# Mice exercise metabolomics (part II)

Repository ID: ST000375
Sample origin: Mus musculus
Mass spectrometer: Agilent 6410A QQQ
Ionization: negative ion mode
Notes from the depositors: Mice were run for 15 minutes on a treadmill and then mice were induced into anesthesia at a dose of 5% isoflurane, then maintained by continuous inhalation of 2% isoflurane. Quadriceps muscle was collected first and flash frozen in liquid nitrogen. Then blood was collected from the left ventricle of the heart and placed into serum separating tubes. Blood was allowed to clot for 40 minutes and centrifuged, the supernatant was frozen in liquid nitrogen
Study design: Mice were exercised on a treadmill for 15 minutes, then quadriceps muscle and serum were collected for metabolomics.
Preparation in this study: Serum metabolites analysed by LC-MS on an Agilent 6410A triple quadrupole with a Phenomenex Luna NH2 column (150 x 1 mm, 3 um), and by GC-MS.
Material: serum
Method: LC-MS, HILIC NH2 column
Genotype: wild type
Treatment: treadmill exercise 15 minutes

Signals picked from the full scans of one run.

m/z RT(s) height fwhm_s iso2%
259.927 1574 1.7e3 49 -
197.811 1574 1.5e3 15 -
306.079 1574 1.2e3 4 -
272.886 1574 1.2e3 19 -
331.920 1574 1.0e3 16 -
518.848 1574 9.5e2 7 -
198.957 1574 8.2e2 6 -
209.937 1575 1.5e3 5 -
196.906 1575 1.2e3 5 -
439.884 1575 8.2e2 27 -
247.044 1576 3.6e3 5 -
173.962 1576 2.6e3 11 -
287.914 1576 1.7e3 6 -
474.843 1576 1.2e3 5 -
162.843 1576 9.3e2 11 -
414.881 1576 8.6e2 56 -
366.888 1578 1.4e3 10 -
395.873 1578 9.0e2 13 -
261.066 1580 1.0e3 11 -
195.820 1580 9.4e2 11 -
372.975 1580 8.9e2 8 -
335.907 1581 2.0e3 20 -
261.061 1581 1.1e3 14 -
198.964 1581 1.0e3 15 -
274.890 1581 9.5e2 5 -
370.874 1581 8.5e2 17 -
248.980 1582 1.4e3 14 -
219.853 1582 1.1e3 11 -
397.868 1582 9.2e2 35 -
211.940 1582 9.1e2 6 -
306.083 1583 1.0e3 19 -
337.906 1584 1.8e3 9 -
209.945 1584 1.7e3 9 -
196.914 1584 1.1e3 9 -
331.926 1584 1.1e3 15 -
233.931 1585 3.5e3 41 -
272.893 1585 1.2e3 10 -
332.923 1587 1.7e3 48 -
338.903 1587 1.4e3 30 -
234.931 1588 3.0e3 13 -
287.921 1588 1.9e3 13 -
352.861 1588 8.9e2 20 -
234.928 1589 3.0e3 13 -
176.053 1589 1.7e3 13 -
311.917 1589 1.3e3 8 -
257.825 1589 1.2e3 29 -
558.067 1589 8.8e2 82 -
257.931 1590 2.4e3 36 -
337.902 1590 1.7e3 34 -
313.912 1592 1.2e3 23 -
366.894 1593 1.2e3 7 -
186.979 1593 1.0e3 43 -
274.883 1595 1.3e3 20 -
380.910 1595 1.0e3 84 -
290.906 1595 9.6e2 13 -
332.917 1597 1.6e3 10 -
162.846 1597 1.2e3 23 -
292.896 1598 2.7e3 21 -
276.938 1598 1.3e3 26 -
134.902 1598 9.6e2 8 -
198.960 1598 8.9e2 18 -
287.915 1599 2.1e3 17 -
330.925 1600 3.7e3 34 -
314.908 1600 1.8e3 6 -
214.920 1601 1.7e3 33 -
195.814 1601 1.6e3 15 -
209.068 1601 9.3e2 8 -
211.936 1601 8.7e2 18 -
174.962 1602 3.1e3 62 -
155.952 1602 1.6e3 27 -
283.272 1602 1.4e3 32 -
160.848 1602 1.4e3 28 -
116.965 1602 8.8e2 20 -
314.912 1603 1.5e3 41 -
156.949 1603 1.3e3 19 -
260.923 1603 1.3e3 19 -
198.958 1603 8.5e2 11 -
312.915 1604 3.9e3 28 -
219.850 1604 1.8e3 26 -
299.826 1604 1.3e3 50 -
199.811 1604 9.6e2 51 -
162.847 1604 9.6e2 21 -
209.074 1604 8.9e2 14 -
162.842 1605 1.6e3 9 -
194.910 1605 1.6e3 9 -
276.934 1605 1.1e3 9 -
221.846 1605 9.6e2 19 -
248.048 1605 8.6e2 11 -
156.953 1606 1.4e3 10 -
440.881 1606 8.7e2 5 -
212.936 1606 8.4e2 26 -
176.050 1607 1.8e3 20 -
366.895 1607 1.5e3 47 -
513.297 1607 9.3e2 61 -
529.293 1607 8.6e2 30 -
272.892 1607 8.4e2 21 -
290.912 1607 8.2e2 21 -
477.269 1608 1.3e3 31 -
208.074 1608 1.1e3 9 -
143.109 1608 8.4e2 11 -
